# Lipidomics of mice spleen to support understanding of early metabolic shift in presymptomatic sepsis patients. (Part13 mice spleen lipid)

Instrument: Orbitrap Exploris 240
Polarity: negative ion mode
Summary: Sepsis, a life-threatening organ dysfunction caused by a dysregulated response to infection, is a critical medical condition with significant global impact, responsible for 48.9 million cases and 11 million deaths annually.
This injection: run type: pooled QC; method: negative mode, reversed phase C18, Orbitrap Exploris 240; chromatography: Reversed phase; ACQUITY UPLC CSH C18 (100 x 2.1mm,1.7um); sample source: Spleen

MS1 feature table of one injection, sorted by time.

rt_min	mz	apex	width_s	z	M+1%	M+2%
3.77	847.011	6.8e5	16	-	-	-
3.77	227.493	5.9e5	5	-	-	-
3.77	299.026	4.9e5	7	-	-	-
3.77	806.042	4.7e5	5	-	-	-
3.77	432.105	4.1e5	5	-	-	-
3.78	745.117	1.7e6	5	1	71	52
3.78	391.091	9.3e5	5	-	-	-
3.78	505.051	8.6e5	6	-	-	-
3.78	848.009	7.4e5	16	-	-	-
3.79	445.084	2.3e6	6	1	32	35
3.79	841.174	4.2e5	8	-	-	-
3.80	565.109	8.2e5	4	-	-	-
3.80	566.109	6.7e5	3	-	-	-
3.81	828.095	2.6e6	12	-	-	-
3.81	830.094	1.4e6	12	-	-	-
3.81	443.247	7.9e5	5	-	-	-
3.82	715.126	1.7e6	5	-	-	-
3.82	645.130	1.2e6	4	1	62	75
3.82	870.047	5.6e5	14	-	-	-
3.82	1347.244	4.9e5	3	1	83	72
3.82	568.111	2.7e5	3	-	-	-
3.83	655.159	1.1e6	6	1	59	39
3.83	754.076	6.5e5	5	1	53	48
3.83	718.125	4.2e5	4	-	-	-
3.84	744.047	9.5e5	6	-	-	-
3.84	849.009	3.1e5	11	-	-	-
3.85	813.033	1.3e6	19	1	63	-
3.86	732.067	4.1e5	5	-	-	-
3.87	731.067	5.2e5	5	-	-	-
3.88	505.051	1.0e6	5	1	44	31
3.88	685.151	6.9e5	5	1	63	48
3.88	667.141	6.1e5	4	-	-	-
3.88	668.141	4.4e5	5	1	49	-
3.88	821.116	4.1e5	5	1	74	74
3.89	721.126	2.0e6	3	1	68	91
3.89	748.146	1.2e6	4	1	68	51
3.89	641.107	6.4e5	5	1	62	47
3.92	804.013	5.6e5	6	1	64	55
3.93	793.984	4.3e5	5	1	60	92
3.94	841.502	1.3e6	4	1	48	18
3.94	722.148	4.2e5	3	-	-	-
3.96	831.094	1.6e6	5	1	63	51
3.96	783.114	1.0e6	5	1	59	34
3.96	705.097	4.8e5	7	1	66	73
3.97	841.987	9.3e5	4	1	57	32
3.97	839.990	8.2e5	4	1	67	-
3.97	850.016	5.7e5	4	1	69	83
3.97	831.959	4.7e5	4	1	60	49
3.97	829.962	3.7e5	4	1	63	-
3.99	734.018	5.2e5	5	1	65	100
4.03	797.125	5.6e5	5	-	-	-
4.03	875.143	5.2e5	5	1	72	52
4.03	798.126	4.8e5	4	-	-	-
4.03	867.517	3.8e5	5	1	51	-
4.04	743.139	1.4e6	3	-	-	-
4.04	744.137	1.3e6	4	1	69	44
4.04	444.105	1.2e6	3	1	22	92
4.04	447.063	7.2e5	4	-	-	-
4.04	235.926	4.6e5	15	-	-	-
4.04	412.192	3.1e5	4	1	25	-
4.04	383.189	2.8e5	3	-	-	-
4.05	667.141	2.7e6	5	1	64	38
4.05	821.115	1.8e6	5	1	71	60
4.05	849.110	1.2e6	4	1	73	74
4.05	711.148	5.5e5	5	1	68	70
4.05	523.060	4.0e5	4	1	46	46
4.05	249.978	3.8e5	17	-	-	-
4.05	448.099	3.3e5	3	-	-	-
4.05	645.101	3.3e5	4	-	-	-
4.05	1371.309	2.9e5	5	1	134	-
4.06	784.068	2.8e6	6	1	71	52
4.06	202.079	2.0e6	7	1	10	-
4.06	203.087	7.2e5	5	-	-	-
4.07	817.502	2.2e6	5	1	56	14
4.08	755.114	2.5e6	7	1	67	58
4.08	725.122	2.4e6	8	1	47	-
4.08	731.155	1.7e6	4	1	74	52
4.09	922.077	6.7e5	5	1	94	99
4.09	814.010	4.2e5	3	-	-	-
4.09	932.106	3.0e5	7	1	79	77
4.10	903.152	5.3e5	5	1	88	59
4.10	935.108	3.9e5	8	1	76	57
4.12	828.094	2.5e6	5	1	72	53
4.12	846.011	4.5e5	3	-	-	-
4.12	1421.265	3.5e5	3	1	119	-
4.12	868.049	3.1e5	5	-	-	-
4.13	431.033	2.7e6	4	1	36	24
4.13	521.082	1.9e6	5	1	47	26
4.13	719.149	1.6e6	5	1	59	66
4.13	593.122	1.2e6	4	1	52	-
4.13	371.066	1.1e6	5	1	31	17
4.13	461.116	1.1e6	7	1	43	24
4.13	298.047	1.0e6	5	-	-	-
4.13	746.168	3.6e5	3	1	51	-
4.13	299.027	3.1e5	10	-	-	-
4.14	224.027	1.1e6	5	1	11	-
4.14	669.119	9.1e5	4	1	63	48
4.14	225.025	8.1e5	5	-	-	-
4.14	299.043	7.5e5	5	1	14	-
4.14	1350.248	4.9e5	4	1	97	-
4.14	446.085	3.6e5	8	-	-	-
4.16	655.068	1.6e6	4	1	53	38
4.16	834.004	9.2e5	4	1	76	89
4.16	815.081	7.6e5	5	1	74	57
4.16	859.110	7.2e5	5	1	63	52
4.16	723.148	6.1e5	11	1	46	-
4.16	781.094	6.0e5	5	1	62	82
4.16	731.177	5.1e5	5	1	49	-
4.16	1360.277	3.6e5	4	1	123	-
4.17	768.109	1.8e6	5	1	56	41
4.17	667.194	1.0e6	4	1	58	37
4.17	844.035	7.0e5	4	1	73	-
4.17	711.161	6.4e5	5	1	63	-
4.17	772.134	4.6e5	5	1	58	61
4.17	1300.293	4.6e5	3	1	115	-
4.17	357.014	3.2e5	6	1	29	-
4.17	753.208	3.1e5	5	1	53	36
4.17	706.109	2.8e5	4	-	-	-
4.18	752.047	1.8e6	5	1	38	12
4.18	740.021	1.3e6	5	1	51	49
4.18	645.130	8.0e5	10	1	55	60
4.18	1290.262	7.7e5	4	1	101	-
4.18	1271.338	3.2e5	3	1	93	101
4.19	803.104	2.7e6	5	1	81	67
4.19	738.022	1.2e6	6	1	52	-
4.19	756.080	3.6e5	6	1	46	-
4.19	798.034	3.2e5	6	1	47	100
4.20	744.048	1.3e6	7	1	60	86
4.20	727.121	6.8e5	18	1	42	-
4.20	713.147	5.5e5	3	1	63	37
4.20	755.078	3.2e5	6	-	-	-
4.21	734.018	1.1e6	7	1	56	97
4.23	843.517	3.1e5	5	1	44	14
4.25	654.302	3.4e5	5	1	27	-
4.25	894.063	3.3e5	4	1	73	86
4.27	297.047	2.4e6	5	-	-	-
4.27	828.095	1.5e6	5	1	75	57
4.27	719.149	1.1e6	4	1	62	79
4.27	371.066	9.5e5	4	1	28	16
4.27	669.120	9.4e5	7	1	57	41
4.27	579.070	6.2e5	5	1	59	36
4.27	298.047	4.9e5	5	-	-	-
4.27	846.010	4.9e5	3	1	63	63
4.27	224.027	4.4e5	5	1	10	-
4.27	225.025	3.8e5	5	-	-	-
4.27	797.167	3.7e5	3	1	64	-
4.27	873.163	3.4e5	4	1	71	-
4.27	831.043	3.2e5	4	1	67	93
4.27	299.027	2.8e5	5	-	-	-
4.27	805.176	2.8e5	4	1	66	57
4.28	595.101	9.4e5	5	1	53	37
4.28	219.845	4.4e5	12	-	-	-
4.28	731.157	4.2e5	4	1	69	62
4.28	746.168	4.1e5	3	1	63	-
4.28	299.043	3.3e5	5	-	-	-
4.28	868.050	3.0e5	5	1	57	91
4.30	793.502	2.8e6	5	1	47	15
4.31	834.005	1.8e6	5	1	75	91
4.31	815.081	1.4e6	5	1	75	65
4.31	747.117	9.6e5	3	-	-	-
4.31	844.035	8.7e5	4	1	68	55
4.31	859.113	7.3e5	4	1	66	55
4.31	781.094	5.2e5	3	1	71	93
4.31	804.015	2.9e5	9	-	-	-
4.32	655.067	7.4e5	6	1	66	43
4.32	785.089	4.0e5	9	1	56	40
4.32	771.127	3.1e5	6	-	-	-
4.34	716.126	3.0e5	7	-	-	-
4.35	938.092	5.7e5	7	1	78	-
4.35	867.519	4.2e5	4	1	49	-
4.35	854.498	3.4e5	5	1	57	-
4.36	934.066	7.6e5	7	1	77	48
4.36	920.002	5.5e5	8	1	53	-
4.36	871.007	4.8e5	7	-	-	-
4.36	788.145	3.1e5	10	-	-	-
4.36	699.094	2.9e5	5	-	-	-
4.37	924.037	2.3e6	7	1	72	90
4.37	849.111	1.6e6	5	1	65	65
4.37	731.065	1.4e6	5	1	58	64
4.37	781.115	6.5e5	7	1	50	-
4.37	780.117	4.6e5	7	-	-	-
4.37	974.022	3.1e5	8	1	78	-
4.37	977.967	3.0e5	3	-	-	-
4.37	965.991	2.9e5	8	-	-	-
4.37	881.037	2.9e5	5	-	-	-
4.38	461.116	1.5e6	7	1	46	23
4.38	507.121	7.5e5	7	1	40	25
4.38	819.517	5.7e5	5	1	54	-
4.38	431.032	4.6e5	5	1	39	-
4.38	870.011	3.4e5	7	-	-	-
4.40	905.978	1.8e6	7	1	65	62
4.40	903.979	1.1e6	7	1	83	-
4.40	940.089	5.8e5	6	1	62	-
4.40	912.013	3.4e5	8	-	-	-
4.40	872.009	3.0e5	8	1	61	-
4.41	779.115	7.2e5	7	-	-	-
4.41	930.060	4.9e5	7	1	54	78
4.41	879.116	4.6e5	4	1	59	-
4.41	787.147	4.5e5	7	-	-	-
4.41	976.025	3.5e5	8	-	-	-
